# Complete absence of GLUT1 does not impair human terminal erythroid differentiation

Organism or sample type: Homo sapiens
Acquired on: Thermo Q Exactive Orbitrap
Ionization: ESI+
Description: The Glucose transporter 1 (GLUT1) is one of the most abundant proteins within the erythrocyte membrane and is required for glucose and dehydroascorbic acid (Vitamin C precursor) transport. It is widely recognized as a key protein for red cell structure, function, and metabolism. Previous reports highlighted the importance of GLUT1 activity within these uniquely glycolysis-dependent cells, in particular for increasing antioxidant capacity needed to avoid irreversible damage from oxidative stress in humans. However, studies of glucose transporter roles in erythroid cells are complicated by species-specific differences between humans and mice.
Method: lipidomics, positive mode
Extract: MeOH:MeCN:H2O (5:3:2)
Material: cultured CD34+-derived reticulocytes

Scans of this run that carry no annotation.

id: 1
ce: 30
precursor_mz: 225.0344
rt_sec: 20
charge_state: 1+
moz: [179.0760,164.9301,161.0660,142.0349,135.0029,119.0191,116.9925,104.9927,92.1024,82.9454]
rel: [5,21,6,12,5,8,18,100,6,4]

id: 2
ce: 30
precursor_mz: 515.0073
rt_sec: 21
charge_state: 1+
moz: [299.0432,277.0620,268.9980,196.8777,186.9952,180.9027,136.9398,128.9533,112.8959,104.9926]
rel: [9,7,39,4,100,3,4,3,25,89]

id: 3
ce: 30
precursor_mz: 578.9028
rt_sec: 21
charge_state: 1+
moz: [534.4547,299.0435,224.7767,221.1061,218.9428,179.1676,148.9300,136.9401,92.1039,74.0364]
rel: [8,27,6,7,27,6,6,100,22,7]

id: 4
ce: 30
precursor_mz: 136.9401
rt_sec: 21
moz: [108.0461,95.0858,67.0551]
rel: [74,100,84]

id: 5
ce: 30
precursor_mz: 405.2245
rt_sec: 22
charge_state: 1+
moz: [405.2247,274.0565,150.8340,120.9668,97.0286]
rel: [100,10,10,14,18]

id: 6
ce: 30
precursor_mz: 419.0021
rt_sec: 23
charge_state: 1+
moz: [301.0428,299.0437,283.0705,187.0625,147.9385,114.8932,112.8963,92.1036]
rel: [6,100,13,6,5,9,14,11]

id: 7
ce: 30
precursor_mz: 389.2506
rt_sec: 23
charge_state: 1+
moz: [389.2507,363.2825,315.0194,202.1335,137.9043,132.0638]
rel: [100,7,9,6,7,6]

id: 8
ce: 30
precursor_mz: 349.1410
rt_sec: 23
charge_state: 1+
moz: [349.1397,250.9108,180.9044,137.0456,92.1036,82.9389]
rel: [70,62,72,100,61,39]

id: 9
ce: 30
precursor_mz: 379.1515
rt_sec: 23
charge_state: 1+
moz: [320.1567,250.7150,237.1891,196.8887,92.1010]
rel: [100,36,32,33,76]

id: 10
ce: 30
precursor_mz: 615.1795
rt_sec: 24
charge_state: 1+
moz: [615.1791,597.1721,556.1657,497.1547]
rel: [100,1,16,2]

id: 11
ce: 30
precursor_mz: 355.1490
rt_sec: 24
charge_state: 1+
moz: [355.1473,278.3434,261.0215,255.1327,199.0696,191.0766,164.9301,134.9271,85.0290,62.9824]
rel: [100,14,27,17,20,19,35,15,16,32]

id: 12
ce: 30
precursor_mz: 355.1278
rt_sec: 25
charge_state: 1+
moz: [218.1392,164.9301,114.1174,101.8886,92.1046,78.9565,62.9824,59.0613]
rel: [16,38,17,17,23,100,35,21]

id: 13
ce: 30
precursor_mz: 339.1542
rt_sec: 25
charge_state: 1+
moz: [339.1539,298.0464,238.2012,116.9934,92.1038,77.9696,62.9826,62.8930]
rel: [100,3,2,3,6,4,98,2]

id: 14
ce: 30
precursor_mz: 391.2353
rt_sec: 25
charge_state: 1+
moz: [391.2354,254.1472,149.0231,144.9276,92.1033,71.0864]
rel: [47,10,100,17,12,11]

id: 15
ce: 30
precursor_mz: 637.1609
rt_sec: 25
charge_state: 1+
moz: [637.1574,154.0823,54.1153]
rel: [100,26,20]

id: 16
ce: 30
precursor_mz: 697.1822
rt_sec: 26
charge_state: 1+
moz: [637.1577,307.9149,234.0789,170.1599,152.8715,97.1043,69.9484]
rel: [100,25,27,26,27,25,19]

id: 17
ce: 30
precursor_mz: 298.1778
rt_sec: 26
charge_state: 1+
moz: [239.1125,193.1091,134.0191,97.0511,92.1016,86.0103]
rel: [100,17,24,15,24,14]

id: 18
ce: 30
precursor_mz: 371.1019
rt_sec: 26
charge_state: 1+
moz: [371.1021,233.0062,180.9038,106.0294,94.9302,92.1052,91.0580,83.1120,59.0611]
rel: [32,7,24,7,100,12,20,7,10]

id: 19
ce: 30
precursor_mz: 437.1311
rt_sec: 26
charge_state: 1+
moz: [378.1265,355.1260,339.1570,189.0854,166.1511,147.9158,142.9479,92.1070,92.1017,78.9564]
rel: [12,100,17,13,11,11,30,12,21,65]

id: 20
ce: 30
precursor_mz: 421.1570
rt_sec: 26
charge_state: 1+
moz: [339.1538,144.9851,92.1048,67.0151,62.9826]
rel: [100,18,12,6,74]

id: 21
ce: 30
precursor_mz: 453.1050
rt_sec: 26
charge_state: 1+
moz: [427.0461,371.1020,366.9553,355.1273,203.2252,192.0994,138.9764,94.9303,92.1039,76.9372]
rel: [38,100,36,42,33,31,31,66,51,33]

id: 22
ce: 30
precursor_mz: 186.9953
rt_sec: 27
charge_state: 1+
moz: [140.9947,104.9927,98.9844]
rel: [2,100,4]

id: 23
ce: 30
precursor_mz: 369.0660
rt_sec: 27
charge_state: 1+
moz: [205.0595,141.8899,128.8528,124.8429,122.9639,120.9664,104.9925,92.1040,59.0613]
rel: [43,20,19,18,25,100,28,48,20]

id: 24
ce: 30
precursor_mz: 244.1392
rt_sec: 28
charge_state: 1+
moz: [203.0522,179.0763,161.0658,160.0457,142.0349,137.0296,124.0247,119.0191,101.0089,92.1023]
rel: [25,43,100,17,62,22,11,91,29,7]

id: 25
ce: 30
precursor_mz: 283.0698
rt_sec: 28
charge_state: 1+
moz: [283.0696,227.8300,151.9499,120.8556,92.1035,78.9186,58.9924]
rel: [100,2,1,1,4,1,1]

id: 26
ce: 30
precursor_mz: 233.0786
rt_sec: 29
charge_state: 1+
moz: [233.0784,222.9403,198.8139,192.0401,173.0329,132.0063,130.0864,92.1007,80.0984,56.9729]
rel: [32,16,18,17,39,35,100,18,16,13]

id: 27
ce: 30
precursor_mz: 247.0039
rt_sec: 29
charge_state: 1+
moz: [227.1377,201.1021,188.0712,164.9302,159.0924,140.9945,104.9926,92.1060,92.1014,82.9456]
rel: [7,16,14,23,15,12,100,7,14,23]

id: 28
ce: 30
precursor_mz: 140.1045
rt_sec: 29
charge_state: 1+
moz: [140.1048,134.9968,116.9860,116.9724,114.0891,112.0754,111.0657,98.9846,98.9757,74.0972]
rel: [58,17,58,35,21,26,27,54,79,100]

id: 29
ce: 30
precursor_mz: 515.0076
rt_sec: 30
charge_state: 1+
moz: [303.1613,268.9982,264.9875,186.9947,110.0032,104.9926,68.9431]
rel: [17,68,15,92,18,100,16]

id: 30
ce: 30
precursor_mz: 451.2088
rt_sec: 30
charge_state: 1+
moz: [244.8129,232.1655,173.9482,143.1384,92.1034,58.8883]
rel: [55,50,52,53,100,44]
